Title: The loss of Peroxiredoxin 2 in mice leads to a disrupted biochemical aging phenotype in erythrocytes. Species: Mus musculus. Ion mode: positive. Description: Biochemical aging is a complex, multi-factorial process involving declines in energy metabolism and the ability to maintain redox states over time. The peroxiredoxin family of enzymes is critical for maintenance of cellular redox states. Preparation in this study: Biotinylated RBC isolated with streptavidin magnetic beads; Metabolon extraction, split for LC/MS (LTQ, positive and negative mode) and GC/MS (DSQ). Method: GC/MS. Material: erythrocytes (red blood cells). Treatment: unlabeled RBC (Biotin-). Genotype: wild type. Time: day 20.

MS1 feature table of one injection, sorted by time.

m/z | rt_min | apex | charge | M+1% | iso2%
205.2 | 11.37 | 7.0e4 | - | - | -
204.3 | 11.40 | 2.7e5 | 1 | 20 | 24
217.1 | 11.40 | 7.7e4 | - | - | -
203.2 | 11.40 | 6.0e4 | - | - | -
313.4 | 11.42 | 6.0e4 | - | - | -
206.1 | 11.45 | 7.9e4 | - | - | -
355.2 | 11.45 | 9.7e4 | 1 | 17 | 24
281.2 | 11.46 | 1.8e5 | - | - | -
221.1 | 11.46 | 8.3e4 | - | - | -
133.2 | 11.46 | 8.2e4 | - | - | -
149.1 | 11.47 | 8.4e4 | - | - | -
129.0 | 11.47 | 6.6e4 | - | - | -
209.1 | 11.48 | 7.3e4 | - | - | -
55.1 | 11.48 | 6.5e4 | - | - | -
206.1 | 11.52 | 7.7e4 | - | - | -
148.2 | 11.53 | 6.1e4 | - | - | -
146.5 | 11.53 | 9.3e4 | - | - | -
209.1 | 11.53 | 9.2e4 | - | - | -
319.2 | 11.53 | 9.6e4 | - | - | -
129.2 | 11.53 | 6.6e4 | - | - | -
130.8 | 11.53 | 6.5e4 | - | - | -
318.1 | 11.54 | 1.7e5 | - | - | -
72.3 | 11.54 | 1.3e5 | - | - | -
221.2 | 11.54 | 1.1e5 | - | - | -
205.2 | 11.54 | 9.9e4 | - | - | -
192.2 | 11.54 | 6.5e4 | - | - | -
103.1 | 11.54 | 6.3e4 | - | - | -
55.1 | 11.54 | 6.1e4 | - | - | -
318.3 | 11.54 | 1.4e5 | - | - | -
72.1 | 11.57 | 1.1e5 | - | - | -
217.2 | 11.58 | 2.4e5 | 1 | 25 | 24
319.3 | 11.58 | 2.3e5 | - | - | -
203.2 | 11.58 | 2.2e5 | - | - | -
129.1 | 11.58 | 2.1e5 | - | - | -
221.1 | 11.58 | 2.0e5 | 1 | 22 | 14
192.2 | 11.58 | 1.7e5 | - | - | -
190.2 | 11.58 | 1.3e5 | - | - | -
209.1 | 11.58 | 1.0e5 | - | - | -
103.0 | 11.58 | 9.8e4 | 1 | 10 | -
307.4 | 11.58 | 9.1e4 | - | - | -
193.2 | 11.58 | 8.1e4 | - | - | -
187.8 | 11.58 | 7.4e4 | - | - | -
145.1 | 11.58 | 7.2e4 | - | - | -
131.2 | 11.58 | 6.8e4 | - | - | -
132.2 | 11.58 | 6.0e4 | - | - | -
202.9 | 11.58 | 7.7e4 | - | - | -
281.1 | 11.58 | 1.4e5 | 1 | 23 | -
146.5 | 11.58 | 1.3e5 | - | - | -
70.2 | 11.61 | 1.4e5 | - | - | -
89.3 | 11.61 | 9.5e4 | - | - | -
51.0 | 11.61 | 6.0e4 | - | - | -
104.1 | 11.62 | 3.0e5 | - | - | -
71.1 | 11.62 | 2.7e5 | - | - | -
78.1 | 11.62 | 2.6e5 | - | - | -
77.1 | 11.62 | 1.7e5 | - | - | -
65.1 | 11.62 | 1.6e5 | - | - | -
85.2 | 11.62 | 1.6e5 | - | - | -
119.0 | 11.62 | 1.5e5 | - | - | -
117.1 | 11.62 | 1.5e5 | - | - | -
69.1 | 11.62 | 1.4e5 | - | - | -
56.1 | 11.62 | 1.4e5 | - | - | -
134.2 | 11.62 | 1.3e5 | - | - | -
96.1 | 11.62 | 1.1e5 | - | - | -
67.1 | 11.62 | 6.7e4 | - | - | -
146.0 | 11.62 | 6.4e4 | - | - | -
120.1 | 11.62 | 6.3e4 | - | - | -
89.9 | 11.62 | 2.6e5 | - | - | -
79.1 | 11.62 | 1.4e5 | - | - | -
273.3 | 11.62 | 1.1e5 | - | - | -
315.2 | 11.62 | 9.7e4 | - | - | -
106.0 | 11.62 | 9.2e4 | - | - | -
68.9 | 11.62 | 8.2e4 | - | - | -
148.0 | 11.62 | 8.1e4 | - | - | -
191.0 | 11.62 | 7.3e4 | - | - | -
243.2 | 11.62 | 6.2e4 | - | - | -
132.2 | 11.62 | 6.1e4 | - | - | -
72.2 | 11.63 | 1.1e5 | - | - | -
103.0 | 11.63 | 1.1e5 | - | - | -
217.2 | 11.63 | 1.5e5 | - | - | -
299.2 | 11.63 | 1.4e5 | - | - | -
146.7 | 11.65 | 1.9e5 | - | - | -
206.3 | 11.67 | 8.2e4 | - | - | -
96.4 | 11.68 | 6.1e4 | - | - | -
132.6 | 11.68 | 6.6e4 | - | - | -
148.0 | 11.69 | 8.2e4 | - | - | -
206.3 | 11.72 | 1.2e5 | - | - | -
221.2 | 11.72 | 8.2e4 | - | - | -
209.1 | 11.73 | 9.3e4 | - | - | -
72.6 | 11.74 | 1.7e5 | - | - | -
133.1 | 11.74 | 9.6e4 | - | - | -
76.8 | 11.75 | 6.3e4 | - | - | -
191.0 | 11.77 | 9.2e4 | - | - | -
132.8 | 11.77 | 7.1e4 | - | - | -
299.2 | 11.78 | 1.1e5 | 1 | 31 | -
281.2 | 11.78 | 1.5e5 | - | - | -
282.9 | 11.79 | 6.0e4 | - | - | -
59.1 | 11.80 | 6.3e4 | - | - | -
74.2 | 11.81 | 9.0e4 | - | - | -
149.2 | 11.81 | 6.2e4 | - | - | -
327.4 | 11.82 | 1.8e5 | - | - | -
103.2 | 11.82 | 8.2e4 | - | - | -
71.1 | 11.82 | 7.1e4 | - | - | -
55.1 | 11.82 | 6.1e4 | - | - | -
206.7 | 11.83 | 2.8e5 | - | - | -
95.3 | 11.84 | 5.9e4 | - | - | -
206.4 | 11.88 | 1.2e5 | - | - | -
76.1 | 11.88 | 7.2e4 | - | - | -
149.0 | 11.88 | 6.3e4 | - | - | -
72.8 | 11.89 | 2.3e5 | - | - | -
209.1 | 11.91 | 8.6e4 | 1 | 25 | -
298.1 | 11.92 | 9.5e4 | - | - | -
211.1 | 11.93 | 1.5e5 | - | - | -
297.1 | 11.93 | 1.3e5 | - | - | -
298.3 | 11.93 | 9.6e4 | - | - | -
133.1 | 11.93 | 7.6e4 | - | - | -
341.2 | 11.93 | 6.9e4 | - | - | -
191.3 | 11.93 | 6.8e4 | - | - | -
315.3 | 11.93 | 6.5e4 | - | - | -
217.2 | 11.93 | 1.2e5 | 1 | 21 | 6
205.6 | 11.93 | 6.0e4 | - | - | -
72.0 | 11.93 | 7.0e4 | - | - | -
56.1 | 11.96 | 1.4e5 | - | - | -
57.2 | 11.96 | 1.0e5 | - | - | -
55.2 | 11.96 | 8.1e4 | - | - | -
148.0 | 11.97 | 7.8e4 | - | - | -
281.0 | 11.98 | 7.9e4 | - | - | -
95.1 | 11.98 | 6.0e4 | - | - | -
72.6 | 11.98 | 7.7e4 | - | - | -
76.8 | 11.99 | 8.2e4 | - | - | -
206.3 | 12.00 | 1.1e5 | - | - | -
355.1 | 12.00 | 7.4e4 | 1 | 32 | -
221.1 | 12.00 | 1.0e5 | - | - | -
429.2 | 12.00 | 8.5e4 | - | - | -
193.0 | 12.00 | 6.6e4 | - | - | -
227.1 | 12.01 | 1.8e5 | 1 | 21 | 17
281.2 | 12.01 | 1.4e5 | - | - | -
191.3 | 12.01 | 1.1e5 | - | - | -
204.1 | 12.01 | 8.0e4 | - | - | -
283.1 | 12.01 | 8.0e4 | 1 | 26 | -
343.4 | 12.01 | 7.0e4 | - | - | -
341.1 | 12.01 | 6.0e4 | - | - | -
211.1 | 12.01 | 1.8e5 | 1 | 19 | 19
342.3 | 12.01 | 1.4e5 | - | - | -
315.0 | 12.01 | 9.8e4 | - | - | -
72.2 | 12.01 | 9.4e4 | - | - | -
217.1 | 12.01 | 9.2e4 | - | - | -
243.2 | 12.01 | 8.5e4 | - | - | -
343.2 | 12.01 | 8.0e4 | - | - | -
318.2 | 12.01 | 6.6e4 | - | - | -
191.0 | 12.02 | 1.1e5 | - | - | -
315.2 | 12.02 | 1.0e5 | 1 | 34 | -
146.5 | 12.02 | 1.0e5 | - | - | -
133.1 | 12.02 | 9.4e4 | - | - | -
131.1 | 12.02 | 8.1e4 | - | - | -
337.3 | 12.03 | 9.3e4 | - | - | -
208.2 | 12.04 | 1.5e5 | - | - | -
79.1 | 12.04 | 6.6e4 | - | - | -
80.1 | 12.04 | 6.3e4 | - | - | -
93.0 | 12.04 | 6.2e4 | - | - | -
94.3 | 12.04 | 6.0e4 | - | - | -
338.6 | 12.05 | 6.0e4 | - | - | -
67.1 | 12.06 | 2.4e5 | - | - | -
69.2 | 12.06 | 1.8e5 | - | - | -
74.1 | 12.06 | 1.6e5 | - | - | -
130.9 | 12.06 | 1.5e5 | - | - | -
96.1 | 12.06 | 1.3e5 | - | - | -
81.1 | 12.06 | 1.3e5 | - | - | -
97.2 | 12.06 | 1.1e5 | - | - | -
82.1 | 12.06 | 1.1e5 | - | - | -
130.0 | 12.06 | 1.1e5 | - | - | -
123.4 | 12.06 | 8.5e4 | - | - | -
98.1 | 12.06 | 8.4e4 | - | - | -
68.1 | 12.06 | 8.3e4 | - | - | -
83.1 | 12.06 | 7.9e4 | - | - | -
111.2 | 12.06 | 6.4e4 | - | - | -
70.1 | 12.06 | 6.1e4 | - | - | -
145.2 | 12.06 | 1.9e5 | - | - | -
84.2 | 12.06 | 1.6e5 | - | - | -
95.1 | 12.06 | 1.6e5 | - | - | -
132.8 | 12.06 | 1.3e5 | - | - | -
131.9 | 12.06 | 1.2e5 | - | - | -
54.2 | 12.06 | 8.9e4 | - | - | -
199.1 | 12.06 | 8.4e4 | - | - | -
71.2 | 12.06 | 7.6e4 | - | - | -
57.2 | 12.06 | 7.3e4 | - | - | -
56.1 | 12.06 | 7.1e4 | - | - | -
193.2 | 12.07 | 5.9e4 | - | - | -
135.0 | 12.08 | 6.2e4 | - | - | -
67.2 | 12.09 | 8.3e4 | - | - | -
72.3 | 12.10 | 9.8e4 | - | - | -
205.3 | 12.10 | 8.9e4 | - | - | -
280.9 | 12.10 | 7.6e4 | - | - | -
93.1 | 12.12 | 8.0e4 | - | - | -
282.1 | 12.14 | 6.4e4 | - | - | -
177.1 | 12.14 | 6.0e4 | - | - | -
230.3 | 12.15 | 7.3e4 | - | - | -
231.2 | 12.15 | 6.1e4 | - | - | -
116.2 | 12.15 | 2.9e5 | - | - | -
57.1 | 12.15 | 2.4e5 | - | - | -
299.2 | 12.15 | 2.0e5 | - | - | -
